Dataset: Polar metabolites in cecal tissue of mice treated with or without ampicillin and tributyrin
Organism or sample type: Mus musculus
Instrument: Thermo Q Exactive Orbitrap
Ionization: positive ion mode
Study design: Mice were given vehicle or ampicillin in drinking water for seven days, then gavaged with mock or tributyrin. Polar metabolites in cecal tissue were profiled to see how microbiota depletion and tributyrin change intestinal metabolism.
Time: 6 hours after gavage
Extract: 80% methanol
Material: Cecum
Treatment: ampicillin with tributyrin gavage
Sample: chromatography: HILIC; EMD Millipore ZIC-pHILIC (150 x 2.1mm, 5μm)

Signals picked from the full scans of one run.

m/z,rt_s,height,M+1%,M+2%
100.076,522,6.2e5,-,-
155.118,522,8.9e4,-,-
164.074,522,8.7e4,-,-
182.118,522,8.3e4,-,-
210.124,522,5.9e4,-,-
140.071,524,7.6e5,-,-
114.091,524,4.5e5,-,-
144.982,524,4.3e5,-,-
87.055,524,8.1e4,-,-
70.065,524,7.1e4,-,-
107.070,524,5.9e4,-,-
222.149,524,5.7e4,-,-
276.196,526,4.2e5,-,-
106.086,526,3.2e5,-,-
232.118,526,2.6e5,-,-
85.028,526,2.5e5,-,-
100.039,526,9.9e4,-,-
266.054,526,8.5e4,-,-
130.050,526,8.0e4,-,-
168.077,526,7.6e4,-,-
89.071,526,7.5e4,-,-
192.069,526,6.1e4,-,-
80.049,526,6.0e4,-,-
231.113,526,6.0e4,-,-
591.354,527,1.7e5,28,5
59.061,528,4.5e5,-,-
136.112,528,3.3e5,10,-
158.081,528,3.1e5,-,-
113.047,528,9.8e4,-,-
342.202,528,9.4e4,-,-
512.268,528,8.0e4,24,-
529.295,528,6.4e4,31,-
250.080,530,1.0e5,-,-
120.065,530,7.5e4,-,-
455.189,530,7.2e5,19,3
439.186,530,1.6e5,21,-
244.191,532,1.6e5,-,-
206.045,532,1.0e5,-,-
126.128,532,7.6e4,-,-
119.083,532,6.9e4,-,-
124.059,532,6.2e4,-,-
145.097,532,6.0e4,-,-
193.134,532,6.0e4,-,-
501.209,532,9.5e4,20,-
222.020,534,1.9e5,-,-
144.066,534,1.7e5,-,-
226.082,534,1.6e5,-,-
287.127,534,1.5e5,-,-
150.076,534,1.4e5,-,-
434.196,534,1.0e5,-,-
315.158,534,9.4e4,-,-
98.060,534,8.7e4,-,-
186.112,536,2.6e5,-,-
260.161,536,2.1e5,-,-
111.055,536,1.3e5,-,-
103.086,536,1.1e5,-,-
126.055,536,8.1e4,-,-
313.139,536,7.6e4,-,-
203.092,536,6.9e4,-,-
224.092,536,6.7e4,-,-
163.133,538,3.0e5,-,-
297.144,538,2.8e5,19,-
112.087,538,1.6e5,-,-
242.158,538,1.4e5,-,-
246.109,538,1.4e5,-,-
126.066,538,1.2e5,-,-
182.081,538,1.1e5,-,-
129.066,538,1.0e5,-,-
101.115,538,1.0e5,-,-
98.071,538,9.3e4,-,-
187.108,538,9.2e4,-,-
244.112,538,8.4e4,-,-
103.131,538,7.7e4,-,-
101.107,538,7.0e4,-,-
103.050,538,5.9e4,-,-
88.021,540,2.1e5,-,-
138.034,540,1.7e5,-,-
245.149,540,1.7e5,-,-
152.071,540,1.4e5,-,-
88.050,540,1.1e5,-,-
116.107,540,1.0e5,-,-
245.113,540,9.4e4,-,-
165.087,540,7.2e4,-,-
272.113,540,6.2e4,-,-
198.149,540,5.6e4,-,-
478.241,540,6.3e4,25,-
185.128,541,8.6e4,-,-
349.143,541,8.5e4,-,-
174.076,541,7.6e4,-,-
154.086,541,6.3e4,-,-
458.196,542,1.0e5,26,-
216.098,543,5.8e5,-,-
172.097,543,5.1e5,-,-
149.060,543,4.1e5,-,-
129.138,543,1.7e5,-,-
217.118,543,1.2e5,-,-
208.118,543,1.0e5,-,-
839.663,544,2.5e5,5,-
839.262,544,2.3e5,22,-
839.863,544,1.9e5,-,-
